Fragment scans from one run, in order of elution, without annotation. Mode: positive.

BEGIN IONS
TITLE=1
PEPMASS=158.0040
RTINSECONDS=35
120.021 999
106.987 258
141.955 248
128.950 238
102.011 200
130.005 175
129.997 169
113.966 151
125.002 94
125.982 93
130.012 89
158.003 87
121.030 82
125.988 81
130.959 80
143.035 80
114.969 68
102.006 63
131.965 62
148.012 59
119.026 57
134.038 55
END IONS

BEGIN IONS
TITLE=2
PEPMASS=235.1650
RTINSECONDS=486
111.018 999
110.018 616
112.017 332
102.031 320
102.036 150
113.958 145
218.079 81
102.009 74
111.979 72
120.017 65
114.016 64
116.010 57
111.045 55
117.064 52
130.009 50
113.023 49
152.065 49
118.061 48
141.960 48
107.013 46
141.949 46
END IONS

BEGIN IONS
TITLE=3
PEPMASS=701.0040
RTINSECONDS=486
701.009 999
404.952 855
404.934 313
405.951 90
406.929 76
406.948 59
402.958 56
402.942 49
403.955 31
END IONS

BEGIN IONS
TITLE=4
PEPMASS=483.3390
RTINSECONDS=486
483.332 999
465.330 762
465.348 410
448.322 281
137.096 256
287.193 244
141.121 198
447.333 196
133.059 188
261.196 188
261.174 173
437.331 172
243.176 170
466.341 162
466.322 159
385.253 145
327.229 143
355.251 140
469.347 135
369.278 130
173.125 128
163.115 123
END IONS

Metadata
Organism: Fungi
Acquired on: Xevo G2-S QTof
Sample: setting: Brazilian Amazon; method: Xevo G2-S QTof
Data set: Metabolomic data of Fungus from Brazilian amazon
Tags: Fungi, Amazon, Brazil
